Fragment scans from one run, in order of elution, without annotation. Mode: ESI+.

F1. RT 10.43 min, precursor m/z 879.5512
180.9843 12
205.0042 7
214.1474 9
217.1043 100
218.1200 15
220.1582 7
288.0609 8
371.2386 6
387.1700 7
412.0982 6
502.3195 6
541.0830 6
705.5435 7
844.0229 6
846.5623 8
875.5370 8
876.5642 10
876.6339 7

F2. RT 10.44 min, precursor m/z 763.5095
98.0700 17
100.1170 16
101.0699 100
120.9677 26
123.1147 13
135.1126 15
163.9809 16
164.0076 95
173.0863 16
272.1273 20
350.2281 16
480.1958 19
599.5065 31
606.5739 13
621.4907 43
622.4958 28
719.4584 28
730.5220 13

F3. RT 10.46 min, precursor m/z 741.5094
95.0819 15
115.9578 11
123.0806 8
123.1130 14
151.1520 10
220.1699 7
233.1144 8
323.2866 7
383.1108 8
599.4519 7
599.5032 34
600.5092 21
601.4763 7
605.5434 8
681.2704 9
698.0265 8
701.0098 8
741.5093 100

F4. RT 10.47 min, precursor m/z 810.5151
109.1030 7
120.9671 8
138.0537 18
217.9960 5
236.0299 100
237.0228 8
575.4572 9
575.4988 5
576.4611 6
576.5099 7
576.5363 7
597.4399 6
597.4702 11
597.5317 5
598.4441 6
598.4808 17
695.4077 5
695.4890 13

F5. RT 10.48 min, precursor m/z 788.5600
95.0883 10
116.0249 11
116.0618 10
124.0824 15
140.1113 11
170.9747 10
218.0683 9
239.2234 13
337.2826 15
495.2628 14
575.5162 100
576.5189 41
577.4908 18
577.5356 15
715.9383 10
785.4982 13
785.5372 11
785.5876 13

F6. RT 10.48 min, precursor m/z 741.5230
121.0951 31
123.1144 35
214.8762 21
220.2138 24
263.2304 29
326.1214 20
463.2707 79
464.2514 35
469.2620 23
481.3699 20
515.2955 26
573.9745 21
599.4705 100
600.4628 29
600.5077 51
606.2360 21
634.9368 23
686.4163 22

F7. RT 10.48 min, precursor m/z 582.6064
158.9625 10
254.2407 13
281.2870 56
282.2779 100
282.7451 8
283.2891 32
299.3006 40
299.3554 9
300.3060 29
342.9848 10
343.0265 8
350.0123 11
468.0912 8
504.2331 8
512.1561 9
537.2504 8
537.5392 29
582.5980 14

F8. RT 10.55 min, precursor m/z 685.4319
134.9707 5
198.0815 7
206.9848 5
229.0213 4
229.1130 6
325.2052 4
353.1590 5
389.2475 6
552.4022 4
599.1014 5
615.4890 55
615.5522 10
616.4871 19
617.4741 11
627.2187 5
670.4038 5
683.4238 5
685.4324 100

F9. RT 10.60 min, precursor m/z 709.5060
245.0951 15
327.2110 14
495.2627 26
495.3180 22
496.2447 16
496.2860 18
551.3607 22
551.3984 18
589.5231 18
607.3397 27
607.4039 22
608.4167 21
641.5092 100
641.5657 57
642.4901 43
642.5900 20
643.5043 23
663.4489 22

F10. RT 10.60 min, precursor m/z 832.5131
119.9408 17
173.0754 15
197.0824 13
213.0254 12
236.0354 27
239.9956 19
258.0126 26
298.0101 15
302.9671 14
416.2447 17
439.1661 15
439.2486 21
478.9956 14
576.2310 13
614.9364 21
623.5158 19
720.5056 21
832.5038 100

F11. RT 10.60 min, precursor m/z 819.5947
159.1140 9
181.0473 9
209.9411 9
244.0033 13
251.2659 11
266.0930 12
307.1211 10
421.2690 11
479.2238 12
548.3679 12
567.2444 10
580.9954 9
612.9788 11
707.5330 9
744.1422 10
749.3119 10
817.5762 50
819.6016 100

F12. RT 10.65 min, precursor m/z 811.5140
120.9619 7
138.0499 23
138.9734 6
156.0677 5
218.0338 6
219.1909 5
236.0262 100
237.0344 9
314.3347 6
575.5044 9
576.4265 5
576.4913 6
597.4707 16
598.4746 10
695.4389 9
727.0009 5
763.3631 5
809.6613 5

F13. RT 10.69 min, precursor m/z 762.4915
101.0752 60
102.0704 48
120.9629 55
164.0064 62
186.0689 56
191.0914 55
339.2882 51
484.2783 49
599.4945 50
621.4987 49
621.5353 76
622.4984 66
622.5478 63
650.4452 65
651.5525 49
719.4198 55
719.4661 100
760.6571 50

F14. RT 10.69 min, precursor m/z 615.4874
133.9772 5
190.9053 10
208.2361 19
337.2715 10
445.3557 6
479.0993 13
545.9966 14
549.5570 15
550.0037 10
553.5089 6
573.3348 13
576.9871 11
611.8895 12
612.5186 8
615.4960 100

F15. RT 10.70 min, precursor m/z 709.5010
120.9672 15
363.2882 11
495.2683 22
496.2687 23
551.3273 35
607.3755 21
641.5018 100
642.5225 41
643.4707 11
643.5201 16
663.5132 19
664.4377 11
687.1526 12
705.7975 11
705.9045 11
706.4625 14
706.5206 13
709.5015 11

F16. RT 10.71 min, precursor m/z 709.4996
149.1309 7
325.2099 7
337.2572 7
339.2909 7
359.2322 8
360.3349 8
466.3397 7
495.2651 10
496.2335 7
551.2911 8
551.3187 13
608.3980 7
641.5063 100
642.5195 44
643.4942 8
643.5334 15
705.7864 7
707.1566 7

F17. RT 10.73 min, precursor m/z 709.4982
167.1416 14
242.9196 11
305.2520 11
359.2495 12
411.2239 16
495.2661 28
551.3256 32
584.9916 10
590.5306 16
607.3840 16
640.4429 13
641.5061 100
642.5095 58
686.7687 11
687.1255 15
705.7901 12
706.1683 10
707.1344 10

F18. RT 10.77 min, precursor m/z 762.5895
164.0063 53
306.1298 19
316.1184 12
362.1961 12
520.3281 10
538.3302 19
539.3513 13
599.5031 33
600.5118 24
605.4589 14
621.4620 20
622.4839 13
650.4416 12
651.4532 16
652.4692 15
719.4743 17
720.4570 12
762.5833 100

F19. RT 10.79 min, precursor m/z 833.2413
138.0524 35
149.0430 61
167.0519 63
178.9953 35
236.0296 100
240.0848 32
281.0518 31
283.0578 40
355.0662 91
356.0714 51
357.0652 83
429.0778 37
431.0862 46
440.2544 33
504.0959 58
717.4514 33
774.5925 45
831.5747 53

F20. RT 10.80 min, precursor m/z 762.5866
164.0057 53
260.1316 16
362.2438 13
372.1490 13
408.1995 15
495.3532 14
580.9540 14
599.4561 13
599.5028 18
599.5476 14
606.4797 22
621.4792 31
650.4786 46
651.4648 20
691.6212 23
759.1481 17
760.5983 15
762.5922 100

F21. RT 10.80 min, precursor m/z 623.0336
271.9388 12
272.9274 14
331.9465 11
351.9631 16
393.9653 14
395.0033 11
413.9628 10
415.9801 27
455.9740 24
457.9682 11
476.0023 27
477.9981 40
540.0057 79
541.0220 14
558.0082 44
559.0300 13
621.3947 11
623.0294 100

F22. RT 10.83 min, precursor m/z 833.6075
138.0462 20
236.0286 37
239.0921 21
249.1004 14
267.0330 15
267.0799 27
285.1009 35
298.1636 14
299.0556 17
300.0812 14
355.0757 31
415.0804 16
610.3395 14
623.5139 19
721.4568 14
831.6056 34
831.6716 43
833.6035 100

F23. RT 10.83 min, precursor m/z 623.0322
229.9215 11
232.9247 9
268.9953 10
351.9588 11
353.9571 9
354.9452 12
385.2755 10
393.9730 21
413.9781 16
455.9730 13
476.0027 22
477.0011 14
477.9883 21
494.0126 9
540.0037 63
541.0035 9
558.0094 15
623.0384 100

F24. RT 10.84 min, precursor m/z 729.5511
195.0979 21
335.1746 15
406.8940 15
415.1186 21
429.3402 15
456.9775 19
473.1236 19
561.9427 18
578.9416 17
658.3897 17
660.9811 18
664.0478 15
685.5319 18
686.4432 19
705.6161 14
727.4825 17
727.9832 23
729.5599 100

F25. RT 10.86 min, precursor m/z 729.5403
120.9694 8
164.0026 9
203.0258 10
286.0275 7
337.1905 6
427.2706 9
533.3071 6
569.3864 9
601.1136 6
605.0138 7
685.4421 23
686.4385 7
691.0016 8
706.1287 8
706.5211 8
727.5481 6
727.6536 7
729.5500 100

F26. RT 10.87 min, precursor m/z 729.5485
115.9661 6
185.0914 7
301.2079 6
425.2789 6
431.3198 5
439.2376 5
449.2976 10
563.4748 6
603.4247 8
668.9689 5
673.8047 5
685.4402 7
686.4209 6
688.4683 5
711.5462 5
727.0316 5
727.4728 9
729.5516 100

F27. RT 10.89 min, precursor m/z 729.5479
140.1454 6
173.1403 7
189.0039 6
333.1299 7
335.2071 7
337.1593 6
361.2262 8
391.3138 7
430.2617 7
432.2976 6
551.5012 6
685.4308 8
686.4463 17
706.4730 6
706.8254 6
727.4560 6
727.4762 7
729.5467 100

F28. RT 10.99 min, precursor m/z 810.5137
138.0461 45
167.1002 20
236.0351 100
236.1249 20
237.0053 11
237.0311 28
285.9413 14
309.6662 12
535.1987 11
545.3423 12
577.4646 26
603.5116 11
627.5595 10
643.5529 9
696.4808 13
746.4735 12
789.0851 20
807.5209 10

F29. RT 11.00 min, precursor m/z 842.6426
236.0210 23
257.0217 14
308.1503 14
544.2645 10
588.1912 15
591.2165 11
599.4842 12
675.2787 12
685.4825 17
729.5258 11
730.5327 14
771.5379 10
811.7819 13
839.6506 9
840.4874 10
840.5448 28
840.5994 21
842.6390 100

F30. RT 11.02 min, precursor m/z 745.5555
173.1328 7
247.2350 7
261.1031 6
319.2191 6
463.1998 7
521.2986 23
522.2890 10
590.4796 7
593.4667 6
607.4929 8
633.4155 20
633.4942 8
634.4328 12
725.4869 9
743.5323 19
743.5864 10
743.6309 9
745.5530 100

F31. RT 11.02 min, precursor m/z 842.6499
122.0318 10
275.2281 8
442.9597 7
605.5372 7
697.5131 8
726.4694 7
730.5181 9
731.5367 8
756.9788 7
759.0480 9
777.0500 7
818.8903 9
821.0784 9
839.5614 7
840.5593 8
840.6157 9
840.6824 15
842.6624 100

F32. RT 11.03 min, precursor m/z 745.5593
156.9903 24
271.1004 23
307.2010 17
463.2779 16
489.0070 16
521.2610 18
521.3021 40
521.3424 20
522.3173 21
524.3524 24
633.2650 16
633.3986 66
633.4420 100
634.4365 52
634.6403 23
683.8942 18
684.5038 17
743.5693 25

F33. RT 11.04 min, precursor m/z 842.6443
265.9661 14
337.1447 8
345.0317 8
377.0355 9
392.0159 5
501.1996 5
605.4661 6
618.4084 9
678.5791 7
709.6332 5
728.5125 9
730.5348 19
731.5154 6
785.6210 8
831.8682 7
840.6252 7
840.6852 8
842.6507 100

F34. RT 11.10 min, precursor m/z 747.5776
193.1256 5
337.2180 5
463.2841 7
479.0113 7
521.2925 10
522.3129 8
523.3239 10
595.4032 5
619.9948 6
633.4002 9
633.4434 14
634.4241 16
635.4510 19
698.5883 5
744.4644 5
745.4561 7
745.5488 48
747.5684 100

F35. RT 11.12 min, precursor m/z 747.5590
109.0971 19
384.3237 21
411.1609 15
411.2289 15
463.2967 20
466.2404 21
472.1448 18
523.2972 36
523.3433 34
603.5569 16
633.4001 37
633.4742 23
635.4258 100
635.5099 19
636.3963 41
636.4518 18
745.5156 50
745.6223 16

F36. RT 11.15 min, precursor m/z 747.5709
239.0505 55
250.0488 43
409.2161 35
447.3499 43
521.3137 38
523.3221 42
559.3171 35
634.4656 48
635.3924 57
635.4617 61
636.5126 39
659.3396 43
675.9746 38
725.7890 50
744.4887 45
745.3391 35
745.5029 61
745.5771 100

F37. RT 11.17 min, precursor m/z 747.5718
289.2091 9
339.0905 9
393.9341 9
414.3553 8
430.9733 8
521.1562 8
521.2993 8
522.2725 9
603.5122 9
613.9953 9
633.4274 25
633.4725 9
635.4689 12
636.4681 11
682.2543 9
745.4591 23
745.5646 100
747.5650 94

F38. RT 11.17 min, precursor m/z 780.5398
115.9628 7
179.9978 10
184.0718 100
185.0696 8
185.9793 6
405.2266 5
439.2197 7
466.9838 13
580.1499 5
597.5874 7
601.5526 6
634.3353 6
636.5172 6
640.4258 8
710.1066 8
713.0535 5
713.5024 6
721.4911 12

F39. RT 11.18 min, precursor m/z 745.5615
231.1660 6
265.1495 8
359.2284 7
391.1651 6
521.3022 13
521.3601 6
522.3094 7
633.4237 31
634.4398 21
635.4528 6
635.5217 9
636.1974 7
679.9894 7
725.8038 7
742.0113 5
742.9691 7
743.5406 6
745.5514 100

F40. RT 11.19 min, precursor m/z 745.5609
194.9993 5
195.0837 5
368.9763 5
391.1699 8
409.1871 8
459.2954 5
497.2357 5
521.3010 12
522.2996 12
523.3254 10
633.4393 27
634.4331 9
635.0285 6
635.4435 13
685.5983 7
725.8294 6
743.5527 8
745.5622 100

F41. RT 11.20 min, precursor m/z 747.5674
302.2904 3
409.1343 3
477.3414 3
511.1553 3
521.3121 4
524.3268 4
633.4209 5
634.4304 7
635.4470 16
636.4491 10
637.4542 4
665.9597 3
683.5294 3
744.1486 3
744.5828 3
745.4368 4
745.5559 25
747.5645 100

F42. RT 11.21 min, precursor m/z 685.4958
153.9719 10
198.1079 9
201.1669 9
269.2225 10
288.1839 12
301.0805 9
353.0625 8
437.9523 8
496.9592 8
574.3989 8
592.2691 8
617.5111 100
617.5953 9
618.5203 32
662.4471 10
682.5671 9
683.3928 15
685.4912 14

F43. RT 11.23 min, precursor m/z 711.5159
281.1729 8
286.1862 6
327.2221 11
339.1968 10
370.1886 9
375.0306 7
475.1871 7
551.3353 6
627.8543 11
643.5277 100
644.3821 7
644.4970 12
644.5435 18
645.5308 6
646.7238 6
647.5576 6
668.0710 11
709.6694 7

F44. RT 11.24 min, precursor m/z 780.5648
180.0088 6
184.0710 100
276.1190 5
305.2476 6
420.3749 5
436.9557 7
438.9467 5
515.0239 6
522.3170 7
571.0195 5
626.9791 8
643.5236 16
645.5264 5
654.0243 6
667.5720 5
711.5384 4
778.6060 5
780.5571 22

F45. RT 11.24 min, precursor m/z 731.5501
197.0316 9
253.2475 7
327.9534 9
337.2218 10
339.2547 11
447.3477 11
448.2831 9
484.3313 13
553.4993 7
687.4574 7
713.5381 8
713.5746 8
728.4893 7
728.5609 7
728.9969 9
729.4727 9
729.5621 17
731.5573 100

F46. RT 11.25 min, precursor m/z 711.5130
253.0776 4
289.9778 7
317.1943 5
321.1385 4
339.1807 6
445.3907 5
515.3146 4
545.8787 6
552.3469 4
608.3863 6
643.5303 100
643.7532 4
644.5401 28
645.5316 11
647.5505 5
666.0311 4
708.4498 4
709.1569 4

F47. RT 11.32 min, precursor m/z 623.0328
125.9901 16
248.9129 8
268.9251 10
269.9345 20
274.9315 24
311.9592 17
331.9482 24
393.9730 19
413.9743 12
415.9735 27
475.9852 17
476.0351 11
477.9907 51
540.0059 100
558.0143 38
560.0211 13
620.3665 10
623.0244 81

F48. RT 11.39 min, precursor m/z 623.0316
102.9760 15
206.9704 14
212.8986 14
269.9318 14
290.9284 14
331.9614 15
373.9627 13
391.9738 23
393.9750 23
415.9655 18
455.9896 25
477.9847 29
478.9900 14
540.0052 73
541.0117 18
621.3609 14
621.4090 13
623.0255 100

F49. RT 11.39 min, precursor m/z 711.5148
97.0662 9
215.1850 13
221.1451 11
228.1728 13
305.2381 15
317.1827 15
317.2154 11
333.2007 10
471.1425 11
643.3951 15
643.5235 100
644.5278 64
645.5399 9
646.5503 12
677.3947 9
709.1598 9
709.6528 9
711.5170 10

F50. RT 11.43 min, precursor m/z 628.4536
115.9613 14
263.0686 10
288.9664 16
301.0464 19
305.1255 13
323.2969 9
371.0944 12
371.2360 18
479.0070 6
544.9438 7
580.4617 14
624.4426 6
625.3177 11
626.3320 10
628.4487 100

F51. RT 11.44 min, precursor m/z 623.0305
248.9154 23
289.9260 29
311.9564 15
313.0422 15
331.9459 19
333.9353 14
351.9147 16
354.0001 19
393.9563 19
415.9507 21
455.9811 17
476.0096 18
477.9799 38
539.9890 100
540.9882 18
555.8048 14
557.9940 24
620.3414 17

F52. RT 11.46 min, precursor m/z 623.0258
191.9651 20
252.9352 17
293.0117 14
311.9454 14
331.9509 29
349.9612 14
351.9749 23
391.9460 15
393.9836 43
456.0029 34
475.9935 17
476.1319 15
477.9927 40
519.9942 16
540.0156 100
558.0015 23
621.2465 14
623.0276 94

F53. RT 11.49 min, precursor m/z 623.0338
117.9596 16
316.9509 19
349.9660 15
353.9683 15
373.9678 19
391.9476 16
393.9664 50
413.9786 30
455.9925 19
477.9643 16
477.9985 31
478.9652 22
496.0041 17
540.0050 100
540.0827 19
541.0003 20
558.0172 66
623.0344 90

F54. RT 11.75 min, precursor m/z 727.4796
120.9632 28
209.0171 33
359.2282 26
393.2259 27
401.1586 35
584.2540 22
601.0034 33
657.5877 41
685.4207 25
685.4628 24
686.0751 34
686.4277 26
712.5818 29
724.4865 24
724.8377 46
725.1820 100
725.5056 54
725.8502 36

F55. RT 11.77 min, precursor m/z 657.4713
261.1028 10
262.0123 9
422.1765 9
565.2482 12
614.9951 5
639.5536 8
654.6042 9
655.2339 10
655.5934 25
657.4792 100

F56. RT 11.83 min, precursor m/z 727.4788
170.9940 10
255.1413 7
300.1351 8
333.2062 8
423.9994 8
440.9860 9
562.4706 9
563.5190 7
639.3714 7
642.4052 8
686.4374 13
724.8510 18
725.1809 16
725.4952 18
725.5535 8
725.6720 10
725.8303 7
727.4832 100

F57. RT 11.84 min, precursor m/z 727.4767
159.1344 4
240.9598 3
319.2620 3
321.1994 3
420.0180 3
480.4755 4
522.3503 3
552.3245 3
614.4409 4
656.2541 3
685.4206 9
686.4308 7
694.2548 3
704.4807 4
724.8222 3
725.1908 5
725.4607 5
727.4771 100

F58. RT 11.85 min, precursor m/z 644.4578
159.1381 7
201.1631 10
279.2312 4
300.8266 7
319.0634 5
384.3219 8
393.3706 6
562.9386 5
579.1902 7
585.0129 13
589.0453 7
608.3352 8
641.4093 11
642.4798 5
644.4611 100

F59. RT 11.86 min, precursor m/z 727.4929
115.9641 6
176.1409 6
211.0267 7
295.2256 7
333.2134 6
394.0612 10
413.0002 6
493.9579 6
661.3296 6
685.3134 7
685.4543 10
686.4455 8
707.6678 5
725.1111 7
725.1784 10
725.5098 10
725.8163 6
727.4904 100

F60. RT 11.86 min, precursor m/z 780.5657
146.9848 6
183.1677 6
184.0735 100
184.1358 5
185.0772 7
207.1900 6
209.0420 8
231.0722 10
423.9829 9
575.5200 6
576.5342 5
643.0114 6
695.2212 8
698.9874 10
711.5462 5
776.5888 6
778.5757 13
780.5727 9

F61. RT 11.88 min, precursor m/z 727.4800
117.9557 4
225.0397 4
226.9592 4
289.0426 4
327.0764 4
481.2440 4
491.0069 4
524.9791 4
685.4376 7
686.4383 5
690.9892 4
724.8214 6
724.8664 5
725.1241 3
725.1786 10
725.4657 11
725.8445 5
727.4859 100

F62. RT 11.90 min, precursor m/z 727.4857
115.9648 3
215.1519 2
257.1104 2
337.1691 3
420.0361 2
433.1975 2
554.3707 2
581.3588 2
583.3604 2
588.9781 3
594.9619 3
627.5747 3
642.3880 2
685.4233 4
724.8123 3
725.1649 4
725.5066 5
727.4786 100

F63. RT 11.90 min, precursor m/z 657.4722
227.1419 100
341.1720 61
376.2350 60
377.3099 87
505.3226 31
516.3543 25
519.3604 67
554.9697 66
567.3747 49
574.9957 49
586.9709 33
610.3815 50
611.0823 36
615.0776 41
616.4561 39
655.1917 44

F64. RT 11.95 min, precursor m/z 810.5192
167.9922 14
218.0180 10
236.0276 100
237.0281 12
273.0410 10
337.1700 13
437.2055 10
484.1863 10
525.0139 8
582.0656 8
591.0140 10
658.9534 14
695.4849 13
729.3909 10
738.5997 13
793.1617 8
806.5864 9
808.6152 9

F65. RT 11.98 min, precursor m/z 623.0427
125.9866 16
164.9485 14
207.9743 13
248.9043 12
287.9332 12
292.9183 12
356.9198 15
413.9733 46
415.9961 15
475.9882 18
477.9743 66
478.9747 19
520.0054 11
539.9956 100
540.9841 13
549.3688 12
558.0127 34
620.3597 14

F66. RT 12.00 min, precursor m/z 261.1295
108.0650 10
136.0895 11
151.1065 11
184.0977 5
202.8666 6
240.0284 5
261.1302 100

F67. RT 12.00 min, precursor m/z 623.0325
139.9917 10
178.1108 9
185.9730 14
271.9439 9
289.9695 11
391.9661 8
392.0285 9
397.9826 11
415.9682 16
417.9540 10
455.9838 20
475.9964 14
478.0014 35
540.0085 64
541.0170 22
558.0103 25
558.0434 19
623.0358 100

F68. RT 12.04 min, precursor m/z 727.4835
107.9669 1
164.0095 1
235.0935 3
265.2533 1
423.1243 1
442.8717 1
454.2185 1
569.2688 1
583.5015 1
606.6214 1
656.0258 1
686.4672 2
724.8329 3
725.1288 1
725.1542 1
725.2002 1
725.4970 2
727.4822 100

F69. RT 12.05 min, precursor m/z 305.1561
141.1146 20
191.1230 7
247.7647 5
303.1465 12
305.1564 100

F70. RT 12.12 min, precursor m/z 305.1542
147.1115 100
153.0405 43
220.0684 38
287.1178 41
303.1367 91

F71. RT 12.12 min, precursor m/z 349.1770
267.1359 32
276.9626 70
335.0051 41
338.3425 63
347.1493 100

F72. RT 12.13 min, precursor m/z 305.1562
184.8766 3
226.0410 3
277.1028 4
285.2668 3
303.1511 3
303.2490 5
305.1579 100

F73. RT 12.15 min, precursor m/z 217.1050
133.9313 7
162.0883 9
176.0891 8
176.1367 10
178.1026 12
186.1115 7
188.0837 13
199.1004 8
200.1336 9
201.1253 18
204.1204 13
215.1480 10
217.1062 100

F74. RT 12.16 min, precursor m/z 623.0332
191.9596 6
265.9488 6
269.9361 8
287.9500 7
289.9405 6
292.9232 7
331.9537 9
351.9543 8
393.9656 19
413.9778 11
415.9814 9
455.9825 18
475.9907 24
477.9940 24
540.0016 82
541.0068 21
558.0177 23
623.0291 100

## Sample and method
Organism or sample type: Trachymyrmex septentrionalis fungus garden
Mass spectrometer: maXis
Study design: Fungus garden extracts from Trachymyrmex septentrionalis ant colonies were profiled by LC-MS/MS to test an ion identity networking workflow. The design is observational across colonies, with methanol blanks and a standard mix.
Method: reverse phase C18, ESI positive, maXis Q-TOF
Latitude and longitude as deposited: 33.08 N, 81.77 W
Material: fungus garden
Extract: dichloromethane-methanol 2:1
Study: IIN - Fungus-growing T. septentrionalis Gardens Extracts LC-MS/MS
